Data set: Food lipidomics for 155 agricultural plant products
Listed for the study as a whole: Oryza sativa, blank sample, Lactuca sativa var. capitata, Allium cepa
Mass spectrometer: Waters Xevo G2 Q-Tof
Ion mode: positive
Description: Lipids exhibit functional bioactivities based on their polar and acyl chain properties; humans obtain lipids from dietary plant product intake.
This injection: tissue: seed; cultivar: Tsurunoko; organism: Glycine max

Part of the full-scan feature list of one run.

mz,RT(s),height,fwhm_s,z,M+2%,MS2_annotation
846.713,381,4.6e3,8,-,-,
910.745,383,4.0e5,11,1,-,C57H100NO7+
884.729,383,3.6e4,11,1,-,
875.708,383,2.4e4,8,1,-,
951.770,383,1.7e4,11,1,-,
956.775,383,2.4e3,25,1,-,
832.698,385,6.5e4,9,1,17,Sitoindoside I; C51H90O7 [M+NH4]+
880.758,385,1.2e4,6,1,-,
915.701,385,1.0e4,8,1,-,
924.759,385,4.4e3,14,1,-,
931.665,385,4.0e3,13,1,-,
938.769,385,3.6e3,19,1,-,
837.658,385,2.9e3,9,-,-,
872.734,387,5.1e3,11,1,-,
898.747,387,3.3e3,13,1,-,
906.770,389,3.6e4,7,1,-,C55H104NO8+
858.712,389,1.4e4,11,1,-,
999.805,389,8.5e3,9,1,28,
946.768,389,3.7e3,15,-,-,
982.785,391,7.3e3,11,1,24,
928.761,393,8.4e3,11,-,-,
933.790,394,2.1e4,11,1,-,
891.703,394,3.8e3,17,1,18,
908.731,396,5.4e5,10,1,-,
949.757,396,2.8e4,10,1,-,
1025.821,396,4.1e3,12,-,-,
922.751,396,2.4e3,8,1,-,
886.746,398,1.1e5,12,1,-,C55H100NO7+
851.705,398,6.7e3,12,-,-,
935.812,398,5.2e3,12,-,-,
914.670,398,3.0e3,10,-,-,
912.761,400,5.1e5,12,1,-,C57H102NO7+
877.724,400,3.3e4,10,1,23,
953.787,400,1.9e4,12,1,-,
927.776,400,6.4e3,15,-,-,
940.787,400,4.1e3,13,-,-,
917.719,402,1.2e4,17,1,-,
859.714,402,5.3e3,11,-,-,
896.735,402,4.9e3,10,1,-,
933.691,402,4.8e3,13,1,-,
926.777,402,4.3e3,12,-,-,
900.752,402,3.2e3,26,1,-,
874.747,404,3.0e3,17,1,-,
955.803,408,1.3e4,20,1,22,C59H107N2O7+
919.731,408,1.1e4,11,1,-,
694.631,408,6.3e3,9,1,-,
935.707,408,6.0e3,7,-,-,
904.756,408,3.5e3,11,-,-,
914.778,409,2.8e5,19,-,-,C57H104NO7+
884.732,412,1.3e5,8,1,-,C55H98NO7+
925.759,412,7.9e3,12,1,-,
930.788,412,7.6e3,13,-,-,
893.718,412,7.4e3,10,1,-,
910.748,414,1.2e6,11,1,20,
888.763,414,2.0e5,10,1,-,C55H102NO7+
951.775,414,4.8e4,11,1,-,C59H103N2O7+
853.726,414,1.4e4,9,1,-,
862.744,414,1.1e4,10,1,-,
924.766,414,4.7e3,14,-,-,
911.583,414,3.4e3,11,-,-,
915.782,416,1.7e5,19,-,-,
938.779,416,5.6e3,14,1,-,
1027.837,416,3.3e3,11,-,-,
912.613,416,3.2e3,16,-,-,
932.677,416,2.8e3,13,-,-,
879.742,418,1.7e4,10,1,-,
872.718,418,2.6e3,16,-,-,
860.733,420,9.8e3,16,1,-,
898.747,420,8.3e3,8,-,-,
936.828,420,3.4e3,12,1,-,
872.735,420,2.6e3,13,1,-,
899.762,422,4.5e3,21,-,-,
931.801,423,5.9e3,19,1,-,
895.734,423,5.2e3,19,1,-,
419.311,423,2.6e3,31,1,-,
902.775,425,4.7e3,19,1,50,
922.753,425,3.6e3,5,-,-,
960.832,425,3.5e3,15,1,-,
938.755,425,2.6e3,13,-,-,
917.797,427,1.0e5,20,-,-,
864.762,427,3.2e4,7,1,-,
886.746,429,5.1e5,8,1,-,C55H96O7 [M+NH4]+
890.778,429,1.1e5,15,1,-,C55H100O7 [M+NH4]+
927.775,429,2.6e4,10,1,-,C57H103N2O7+
942.806,429,8.0e3,13,-,-,
907.677,429,3.7e3,11,-,-,
855.743,431,5.2e3,10,1,-,
912.763,433,1.3e6,8,1,-,C57H102NO7+
953.788,433,5.2e4,8,1,-,C59H105N2O7+
933.692,433,7.5e3,11,1,-,
926.774,433,5.0e3,11,-,-,
914.651,433,4.1e3,16,-,-,
968.820,433,3.6e3,12,-,-,
1028.844,433,3.2e3,13,1,-,
913.089,433,3.0e3,10,-,-,
912.650,435,9.4e3,15,-,-,
917.707,435,9.1e3,12,1,-,
912.596,435,5.7e3,18,-,-,
874.750,435,2.8e3,13,-,-,
881.753,439,7.3e3,16,1,-,
